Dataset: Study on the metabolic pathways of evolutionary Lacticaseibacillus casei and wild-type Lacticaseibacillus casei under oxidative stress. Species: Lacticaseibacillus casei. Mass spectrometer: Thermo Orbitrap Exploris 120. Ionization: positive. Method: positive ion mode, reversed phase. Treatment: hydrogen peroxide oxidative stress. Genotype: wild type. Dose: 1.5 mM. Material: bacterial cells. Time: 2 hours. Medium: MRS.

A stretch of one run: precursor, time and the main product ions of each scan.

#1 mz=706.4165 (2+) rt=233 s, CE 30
177.1122 100
155.0704 54
195.1227 29
199.0966 25
175.0974 24
151.0964 19
239.1487 18
243.1229 14
283.1760 13
375.2032 12
221.1387 11
153.0552 11
287.1484 10
178.1152 9
419.2252 9
226.9393 9
225.1125 9
181.0864 8
157.0856 7
195.1040 7
201.1120 6
219.1241 6

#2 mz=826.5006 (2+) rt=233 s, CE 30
177.1121 100
155.0705 24
327.2010 21
175.0965 18
283.1750 18
239.1489 17
221.1378 16
371.2276 11
287.1501 11
195.1233 10
199.0965 10
243.1228 9
375.2000 8
463.2547 8
415.2542 8
157.0859 7
419.2259 7
178.1154 6
503.3053 5
265.1658 5
459.2821 5
151.0973 5

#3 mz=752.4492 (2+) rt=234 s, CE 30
177.1120 100
155.0705 24
283.1774 22
239.1491 21
175.0967 18
327.2007 17
226.9436 13
221.1376 12
371.2294 12
178.1159 12
243.1230 11
287.1494 10
195.1223 10
157.0868 8
225.1124 8
151.0968 8
181.0865 7
219.1244 7
265.1642 7
331.1765 6
226.9171 5
415.2548 5

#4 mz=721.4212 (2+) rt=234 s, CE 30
177.1121 100
155.0703 33
239.1492 30
195.1227 25
175.0965 22
283.1756 18
327.2018 16
199.0959 16
243.1232 15
221.1376 14
371.2278 13
287.1492 12
157.0854 11
331.1751 10
151.0967 9
181.0862 8
415.2523 8
459.2777 7
375.2014 7
226.9374 6
219.1226 6
201.1119 6

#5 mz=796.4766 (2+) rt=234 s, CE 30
177.1121 100
175.0967 24
155.0704 23
239.1489 18
283.1741 16
221.1389 13
327.2017 13
157.0863 10
195.1224 10
226.9246 9
199.0977 9
243.1233 9
375.2030 8
178.1159 8
371.2266 8
287.1506 7
181.0862 6
415.2545 6
265.1629 5
463.2538 5
507.2863 5
331.1761 4

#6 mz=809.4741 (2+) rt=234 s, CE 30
177.1121 100
155.0703 35
175.0964 28
195.1228 13
239.1496 12
199.0971 12
157.0861 12
375.2006 11
221.1387 11
181.0861 10
327.2013 9
243.1224 9
153.0547 8
419.2292 8
287.1511 8
283.1783 7
225.1124 7
551.3013 6
331.1739 6
371.2268 5
463.2591 5
151.0968 5

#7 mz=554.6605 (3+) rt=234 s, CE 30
177.1123 100
155.0703 26
175.0968 19
195.1231 15
239.1495 14
221.1383 12
283.1747 12
157.0860 10
199.0959 10
226.9397 9
243.1217 8
181.0863 8
178.1158 8
155.0988 8
327.2028 7
151.0964 7
331.1742 7
419.2282 6
287.1509 6
1054.1118 5
153.0545 5
215.1382 4

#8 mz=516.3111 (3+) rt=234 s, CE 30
177.1121 100
175.0969 20
155.0708 17
239.1501 16
195.1231 15
283.1757 13
226.9389 10
221.1393 10
155.0992 9
415.2545 9
243.1220 8
199.0964 7
219.1224 7
327.2025 7
331.1743 6
199.1258 6
231.9534 5
371.2269 5
1031.6232 5
151.0967 5
187.4244 5
181.0856 5

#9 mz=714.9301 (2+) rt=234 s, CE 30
177.1122 100
155.0703 35
239.1484 29
283.1748 29
195.1223 24
175.0967 20
243.1221 15
221.1377 14
199.0965 14
287.1493 14
151.0968 12
327.2009 12
157.0862 12
371.2301 9
181.0863 9
331.1756 8
226.9455 7
153.0542 7
219.1228 7
375.2003 6
419.2295 6
178.1153 5

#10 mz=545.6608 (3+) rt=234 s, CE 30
177.1121 100
155.0705 20
239.1489 20
283.1752 18
175.0968 16
195.1227 15
415.2544 12
221.1386 12
243.1225 10
157.0859 10
371.2292 9
178.1160 9
331.1755 8
151.0964 7
199.0975 7
287.1493 7
229.1543 6
569.3246 6
327.2011 6
204.0526 5
315.0612 5
367.6264 5

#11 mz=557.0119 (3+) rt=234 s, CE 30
177.1122 100
239.1486 20
327.2005 18
221.1391 17
283.1749 14
195.1228 13
175.0968 13
371.2260 11
155.0706 11
415.2550 11
157.0860 10
459.2781 9
199.0966 9
151.0974 9
226.9269 8
287.1483 8
178.1164 7
265.1643 7
331.1748 6
375.1985 6
243.1232 5
153.0544 5

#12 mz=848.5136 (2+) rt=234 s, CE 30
177.1122 100
155.0704 22
175.0966 21
283.1758 17
221.1385 16
239.1495 15
327.2017 15
371.2271 12
199.0970 10
195.1229 10
157.0862 9
331.1745 8
243.1233 8
415.2530 8
287.1485 7
375.2032 7
419.2277 7
459.2800 6
178.1158 6
265.1648 6
503.3068 6
507.2782 5

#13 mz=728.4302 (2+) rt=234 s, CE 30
177.1123 100
155.0703 47
175.0968 28
195.1226 22
199.0962 19
243.1236 18
157.0869 15
239.1497 14
283.1756 13
375.2014 12
327.1998 11
287.1493 10
181.0854 10
226.9401 10
221.1381 9
151.0962 9
153.0542 8
219.1217 7
331.1751 6
156.0747 6
419.2263 6
764.9581 5

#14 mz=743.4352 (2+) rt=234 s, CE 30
177.1123 100
745.4201 31
155.0702 31
283.1755 26
175.0966 25
195.1229 21
327.2010 20
239.1490 20
199.0962 19
221.1383 18
243.1229 12
371.2270 11
157.0867 11
287.1488 10
151.0966 9
181.0867 9
178.1161 9
331.1757 8
375.2026 7
415.2532 7
269.1399 6
463.2550 6

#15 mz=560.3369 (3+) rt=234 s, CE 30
177.1122 100
195.1227 25
175.0964 22
155.0700 21
221.1387 13
283.1750 13
239.1487 13
157.0861 10
327.2021 10
371.2304 9
155.0987 9
226.9281 8
151.0967 8
331.1766 7
265.1637 7
199.0970 7
219.1216 7
181.0869 6
459.2761 6
375.2031 5

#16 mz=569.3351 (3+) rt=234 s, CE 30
177.1122 100
155.0706 20
175.0969 17
239.1505 16
221.1388 15
155.0996 11
195.1234 10
327.2017 9
199.0975 9
283.1751 9
243.1241 8
178.1157 8
157.0871 7
181.0854 6
201.1132 6
226.9226 6
151.0967 5
226.9454 5
1231.9554 5
891.7358 4
159.1026 4
375.1989 4

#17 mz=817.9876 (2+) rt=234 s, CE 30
177.1122 100
155.0702 27
175.0966 24
327.2010 18
195.1230 17
221.1382 17
283.1757 15
239.1495 14
415.2532 12
371.2298 11
157.0855 10
243.1226 9
287.1508 9
375.2011 8
551.3104 8
201.1124 7
463.2539 6
199.0969 6
419.2325 6
721.2047 5
230.4464 4
320.9119 4

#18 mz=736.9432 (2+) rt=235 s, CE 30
177.1122 100
155.0698 30
239.1497 27
195.1230 21
327.2011 21
175.0966 20
283.1755 20
199.0963 17
287.1506 13
243.1225 12
157.0858 12
221.1393 11
151.0963 11
226.9427 11
181.0862 10
419.2285 8
415.2505 7
201.1137 7
371.2283 6
153.0554 6
459.2820 6
178.1163 5

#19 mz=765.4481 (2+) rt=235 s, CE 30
177.1121 100
155.0704 29
283.1757 26
239.1488 25
175.0963 23
195.1231 20
199.0965 17
327.2028 16
221.1378 14
243.1240 14
371.2293 13
151.0969 11
287.1493 10
157.0863 8
375.2015 8
219.1233 8
331.1734 7
181.0858 7
415.2528 7
153.0549 7
178.1153 6
459.2814 6

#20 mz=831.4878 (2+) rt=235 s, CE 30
177.1122 100
155.0706 33
175.0965 24
239.1489 12
221.1389 11
283.1731 10
226.9468 9
195.1222 8
199.0968 8
371.2276 8
243.1228 7
157.0867 7
327.2018 7
287.1501 7
463.2545 7
375.2037 6
419.2271 5
161.1174 5
153.0551 5
178.1152 4
507.2760 4
864.9069 4

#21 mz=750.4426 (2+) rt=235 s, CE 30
177.1122 100
155.0707 51
175.0969 19
195.1232 18
239.1499 17
199.0970 17
283.1764 15
287.1480 14
243.1235 12
181.0855 10
375.2006 10
225.1131 9
157.0863 9
153.0545 9
419.2253 8
151.0967 8
463.2536 7
331.1766 7
221.1378 7
327.2010 6
178.1154 6
156.0738 6

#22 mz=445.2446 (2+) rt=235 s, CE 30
136.0758 100
229.1547 93
235.1442 57
383.2289 45
245.1284 31
217.1335 29
399.2029 27
286.1761 24
155.0816 23
263.1394 15
133.0858 10
230.1579 8
384.2331 7
236.1476 6
137.0793 6
371.2061 6
127.0868 6
252.1340 6
337.2242 6
254.1495 6
183.1500 5
120.0811 5

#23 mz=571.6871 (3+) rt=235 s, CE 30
177.1122 100
239.1492 23
283.1760 23
221.1382 21
195.1233 15
175.0966 14
327.2026 14
155.0708 14
199.0961 12
371.2274 11
415.2545 11
459.2800 11
157.0862 9
473.2711 8
178.1154 8
331.1732 8
226.9355 8
155.0987 7
243.1226 6
219.1223 6
201.1132 5
375.2021 5

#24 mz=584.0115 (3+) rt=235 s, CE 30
177.1122 100
155.0699 27
175.0976 15
239.1487 15
195.1229 14
199.0973 14
283.1785 9
181.0852 9
221.1385 9
327.2021 8
157.0861 8
178.1166 8
287.1490 6
721.0198 5
155.0965 5
480.5046 5
337.8907 4

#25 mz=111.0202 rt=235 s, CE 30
88.0043 100
78.9990 67
111.0202 49
42.0339 19
89.0019 13
79.9967 10
97.0095 10
83.9967 7
100.0142 7
69.9936 6
91.0089 5
77.9987 4
93.0021 3
99.0136 3
90.0082 3
87.0041 3
97.9997 2

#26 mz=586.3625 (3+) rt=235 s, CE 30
177.1124 100
239.1502 22
283.1749 18
175.0967 17
221.1380 17
155.0704 17
195.1227 16
371.2276 15
327.2027 14
226.9263 12
459.2815 11
415.2537 10
287.1491 9
178.1152 9
265.1629 8
243.1236 8
157.0860 7
503.3102 7
199.0964 7
226.9533 6
419.2262 6
201.1132 6

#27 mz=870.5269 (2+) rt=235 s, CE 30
177.1122 100
175.0965 21
155.0705 19
327.2006 18
221.1379 17
283.1751 16
239.1483 14
371.2303 12
415.2535 10
199.0966 9
287.1487 8
157.0864 8
463.2574 8
419.2291 7
375.2021 7
243.1231 7
181.0860 6
459.2786 6
331.1758 6
195.1225 6
219.1228 5
151.0969 5

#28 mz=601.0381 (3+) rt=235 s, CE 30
177.1123 100
221.1387 19
155.0706 17
327.2023 16
239.1497 16
283.1759 16
371.2276 15
175.0967 15
195.1231 12
178.1152 9
199.0966 8
415.2531 8
459.2772 7
331.1750 7
503.3061 7
226.9267 6
157.0861 6
547.3304 6
219.1222 5
265.1643 5
287.1485 5
243.1200 5

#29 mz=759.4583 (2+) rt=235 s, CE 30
177.1122 100
155.0702 28
175.0960 24
239.1490 22
283.1757 22
195.1240 20
221.1381 18
199.0957 17
151.0969 12
327.2005 12
243.1236 11
287.1491 10
344.1812 10
157.0857 10
371.2276 10
178.1154 10
181.0865 8
331.1738 7
415.2547 7
375.2023 7
269.1392 5
459.2805 5

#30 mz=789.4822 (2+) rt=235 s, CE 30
177.1121 100
155.0704 24
239.1486 22
175.0966 20
283.1755 20
195.1226 15
327.2022 14
221.1383 12
157.0863 12
243.1228 12
371.2267 12
199.0972 11
383.2281 9
331.1758 8
287.1490 7
415.2523 7
181.0858 7
265.1646 6
219.1226 6
459.2779 6
151.0966 6
419.2269 6

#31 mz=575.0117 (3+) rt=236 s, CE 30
177.1119 100
155.0705 21
175.0972 18
283.1757 17
239.1496 13
199.0968 12
195.1226 12
215.1390 12
226.9369 12
243.1233 10
327.2000 9
221.1393 9
219.1232 9
287.1507 9
157.0856 8
331.1745 7
265.1640 7
151.0963 7
419.2222 6
415.2537 6
179.8232 6
153.0552 5

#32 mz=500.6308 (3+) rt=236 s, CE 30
177.1120 100
155.0701 40
195.1231 24
239.1494 24
151.0968 21
199.0966 15
226.9367 15
283.1772 15
287.1482 12
175.0970 11
331.1747 11
243.1239 10
156.0735 10
327.2018 10
221.1375 8
155.1009 8
371.2309 8
153.0557 8
220.9986 8
181.0851 7
186.2371 7
577.1898 7

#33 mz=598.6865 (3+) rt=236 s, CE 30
177.1122 100
155.0700 22
175.0968 16
221.1387 15
239.1483 12
199.0967 11
195.1231 11
283.1754 9
157.0858 8
199.1254 8
287.1477 7
151.0964 7
419.2254 6
243.1240 6
178.1154 5
331.1752 5
155.0969 5
1072.3254 4
265.1669 4
173.0805 4
194.7426 4
266.7532 4

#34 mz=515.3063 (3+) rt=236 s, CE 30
177.1122 100
155.0706 38
195.1232 26
175.0963 25
239.1489 19
221.1379 17
181.0857 15
199.0969 14
226.9259 13
151.0963 13
243.1238 12
283.1728 11
287.1479 11
157.0862 11
153.0543 9
375.2015 8
327.2063 8
173.0814 8
371.2294 7
226.9502 7
1343.8474 7
474.7912 7

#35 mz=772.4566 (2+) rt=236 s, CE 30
177.1123 100
155.0709 34
175.0970 22
195.1231 16
283.1754 14
239.1492 12
153.0551 12
199.0969 11
287.1502 11
157.0864 10
221.1382 10
243.1232 10
226.9426 9
181.0862 8
151.0971 8
331.1743 7
375.1991 7
327.2018 6
225.1116 5
178.1149 5
163.0765 5
645.9709 5

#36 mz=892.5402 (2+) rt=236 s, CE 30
177.1122 100
384.2325 22
175.0964 21
155.0697 18
221.1384 17
283.1757 16
383.2293 15
327.2016 15
385.2353 15
371.2261 11
229.1543 11
239.1495 11
415.2534 10
157.0860 10
230.1576 9
459.2790 8
199.0961 7
181.0864 6
219.1230 6
287.1481 6
265.1645 5
331.1740 5

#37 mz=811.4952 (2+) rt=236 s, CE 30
177.1122 100
155.0704 24
175.0966 21
239.1490 19
283.1754 18
221.1380 17
327.2021 16
195.1226 13
371.2277 11
157.0864 11
199.0964 10
243.1225 10
287.1490 10
415.2550 9
151.0968 8
331.1769 7
375.2021 7
419.2290 6
463.2544 6
178.1158 6
459.2823 5
201.1115 5

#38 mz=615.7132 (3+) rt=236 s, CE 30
177.1122 100
175.0966 19
221.1386 18
155.0706 17
283.1759 16
327.2012 16
239.1497 14
371.2279 14
195.1229 14
415.2553 13
226.9371 11
503.3065 8
178.1153 8
199.0966 8
459.2793 7
265.1642 6
157.0863 6
181.0864 6
313.1646 6
309.1925 6
243.1227 5
155.0995 5

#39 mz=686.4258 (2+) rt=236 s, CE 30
177.1122 100
155.0702 37
239.1485 33
195.1231 31
175.0965 21
243.1229 20
283.1745 19
327.2007 17
199.0954 17
157.0865 15
287.1489 13
221.1380 11
151.0967 11
371.2274 10
331.1752 9
197.1286 8
178.1160 8
147.1024 7
375.2020 7
459.2776 6
415.2537 6
181.0863 6

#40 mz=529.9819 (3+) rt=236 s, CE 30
229.1547 100
177.1121 36
155.0839 18
155.0699 10
302.1504 8
175.0967 7
195.1226 6
243.1233 6
151.0968 5
226.9398 5
199.0966 5
239.1483 4
283.1786 4
327.2012 4
221.1385 4
274.1550 4
155.0981 3
371.2213 3
287.1499 3
245.1280 3
178.1165 3
284.1383 3

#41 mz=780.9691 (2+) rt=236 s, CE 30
177.1121 100
155.0704 37
175.0965 23
239.1492 23
283.1754 21
195.1221 19
327.2019 18
199.0961 15
221.1389 12
287.1496 11
151.0966 10
371.2274 10
243.1229 10
181.0861 9
157.0858 8
153.0549 7
375.2011 6
331.1742 6
419.2294 6
226.9305 6
178.1157 5
463.2549 5

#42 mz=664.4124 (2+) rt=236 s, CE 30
177.1120 100
155.0701 39
195.1227 36
239.1487 29
283.1759 27
175.0957 23
199.0970 20
221.1387 16
151.0968 16
287.1497 15
157.0863 14
153.0548 14
327.2009 14
243.1233 14
371.2283 13
331.1759 11
415.2536 10
503.3036 9
375.2013 8
139.0755 8
219.1223 8
181.0865 8

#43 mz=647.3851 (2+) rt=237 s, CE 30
177.1124 100
155.0702 40
137.0598 35
525.2899 29
569.3131 29
199.0947 24
481.2635 24
195.1223 23
175.0963 18
613.3398 18
239.1498 17
243.1226 17
437.2351 16
657.3693 13
153.0545 13
287.1481 12
151.0971 12
261.1338 11
393.2117 10
157.0861 10
349.1856 10
873.4774 9

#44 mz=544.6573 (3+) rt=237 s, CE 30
177.1121 100
155.0703 25
175.0970 16
239.1494 16
229.1553 16
195.1225 14
226.9397 13
283.1764 12
151.0962 11
221.1373 10
287.1522 9
199.0965 9
327.2025 7
265.1644 6
371.2254 6
415.2587 6
157.0864 6
181.0874 5
713.9894 5
237.7302 5
394.0743 5
155.0996 5

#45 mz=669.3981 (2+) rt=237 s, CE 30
177.1120 100
155.0702 43
175.0970 23
195.1229 21
199.0957 20
239.1489 17
283.1752 16
151.0969 14
243.1226 12
153.0547 11
157.0861 11
181.0863 10
287.1490 9
327.2021 9
139.0761 8
221.1384 8
331.1742 7
178.1155 7
463.2516 6
375.2022 6
147.1012 5
371.2273 5

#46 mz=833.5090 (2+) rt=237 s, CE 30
177.1122 100
155.0703 27
175.0966 24
239.1494 18
283.1751 18
327.2010 17
221.1379 14
195.1232 13
371.2281 12
199.0966 11
473.2795 10
157.0861 9
243.1236 9
415.2533 8
287.1487 7
375.2042 7
459.2782 7
331.1761 7
219.1228 6
178.1158 6
181.0858 6
151.0968 6

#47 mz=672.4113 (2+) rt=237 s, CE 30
474.2790 100
473.2759 56
377.2266 14
177.1121 13
376.2231 13
245.1286 6
360.1915 6
361.1956 5
239.1480 4
155.0701 4
283.1754 4
342.1820 4
279.1715 3
246.1321 3
175.0965 3
343.1837 3
475.2799 3
280.1737 3
217.1337 3
199.1432 2
195.1195 2
287.1486 2

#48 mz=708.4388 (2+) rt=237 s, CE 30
177.1121 100
229.1547 57
155.0703 34
239.1490 29
195.1226 24
199.0971 20
283.1765 20
221.1379 19
327.2014 19
175.0966 19
157.0859 14
243.1226 14
287.1492 13
151.0965 12
371.2281 12
331.1760 10
195.0761 9
153.0550 8
375.2014 7
459.2785 7
181.0865 7
265.1645 6

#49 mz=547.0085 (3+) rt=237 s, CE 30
177.1120 100
239.1487 25
195.1234 24
175.0973 19
155.0706 17
327.2014 14
221.1383 14
283.1753 14
151.0963 13
199.0970 12
415.2554 11
371.2274 10
243.1227 9
229.1547 8
287.1477 8
157.0861 8
503.3031 8
178.1153 7
459.2794 7
181.0868 6
263.1403 6
355.0944 5

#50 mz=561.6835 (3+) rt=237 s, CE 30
177.1122 100
155.0701 20
283.1757 18
175.0960 17
221.1388 16
239.1482 16
195.1222 13
327.2011 13
415.2538 12
371.2271 12
151.0968 12
199.0965 11
178.1154 9
243.1226 7
181.0863 7
226.9414 7
287.1483 7
459.2816 6
375.2036 5
265.1642 5
155.0992 5
157.0863 4

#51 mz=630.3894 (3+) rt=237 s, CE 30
177.1123 100
221.1379 22
283.1759 20
239.1505 16
195.1230 14
327.2015 13
371.2288 12
155.0706 12
243.1221 10
175.0971 10
157.0861 10
415.2560 10
229.1545 9
437.2353 7
181.0859 7
265.1659 7
201.1122 7
349.1873 7
199.0970 7
375.2033 7
287.1495 6
219.1243 6

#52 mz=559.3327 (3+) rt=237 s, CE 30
177.1122 100
155.0703 34
195.1225 23
361.1953 21
239.1498 19
157.0866 15
360.1920 14
175.0966 14
283.1754 14
151.0965 13
199.0966 13
221.1385 11
263.1397 8
481.2660 8
287.1482 8
153.0552 8
331.1725 7
371.2269 7
178.1156 6
327.2007 6
181.0859 6
375.2023 6

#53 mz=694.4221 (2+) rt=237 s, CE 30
177.1123 100
239.1486 31
155.0700 28
283.1751 26
195.1230 22
175.0970 22
221.1386 16
327.2002 16
287.1495 13
151.0967 13
157.0856 12
199.0963 12
371.2301 12
243.1235 11
331.1736 11
375.1988 9
415.2555 9
459.2761 9
181.0858 7
219.1237 7
463.2548 7
178.1161 6

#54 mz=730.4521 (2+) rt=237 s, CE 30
177.1123 100
155.0703 34
239.1496 26
175.0967 26
283.1762 23
195.1228 20
221.1385 19
327.2015 17
199.0968 17
157.0868 14
287.1490 12
151.0969 12
243.1230 11
153.0549 9
371.2267 8
331.1756 8
415.2527 7
201.1122 7
375.2032 6
459.2820 6
219.1231 5
181.0856 5

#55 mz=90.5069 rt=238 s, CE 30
44.0495 100
72.0808 5
45.0529 4

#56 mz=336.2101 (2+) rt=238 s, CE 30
120.0808 100
86.0964 84
132.1019 37
72.0808 33
342.1812 27
171.1491 21
195.1126 16
199.1442 15
217.1336 12
296.1975 10
245.1284 9
183.1310 8
294.1817 7
126.0551 7
393.2502 7
473.2767 6
376.2249 6
121.0843 6
314.1863 6
134.6043 6
343.1842 5
279.1705 5

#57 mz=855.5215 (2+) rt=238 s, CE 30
177.1122 100
175.0966 23
155.0703 20
239.1499 16
221.1385 16
371.2274 14
327.2023 14
195.1234 12
283.1764 12
199.0965 11
157.0860 10
459.2804 10
151.0964 6
415.2565 6
287.1479 6
153.0548 6
243.1222 6
331.1757 6
201.1122 6
226.9363 5
375.2013 5
181.0870 5

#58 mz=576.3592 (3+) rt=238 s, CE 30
177.1121 100
239.1481 21
195.1227 20
175.0965 18
221.1377 18
155.0702 18
283.1751 17
327.1996 15
371.2289 14
415.2536 10
157.0860 9
199.0962 9
265.1670 9
151.0963 8
287.1483 8
459.2791 8
243.1239 7
219.1225 7
181.0857 7
153.0553 6
155.0991 6
226.9362 6

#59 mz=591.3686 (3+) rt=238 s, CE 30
177.1122 100
239.1494 24
283.1756 23
155.0704 21
195.1224 18
327.2009 16
221.1381 15
175.0962 15
371.2271 13
415.2546 13
157.0858 12
151.0970 11
243.1241 9
199.0967 9
265.1653 8
287.1494 7
459.2769 7
178.1154 7
199.1254 6
181.0864 6
219.1242 6
153.0545 6

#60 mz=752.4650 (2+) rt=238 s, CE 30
177.1122 100
155.0704 30
239.1496 28
175.0964 25
195.1227 25
283.1759 20
199.0966 17
221.1386 15
151.0969 13
157.0863 12
327.2004 12
371.2278 12
243.1224 11
287.1493 9
331.1744 9
375.2021 8
265.1648 7
153.0551 7
181.0858 6
463.2529 6
415.2521 6
173.0808 5
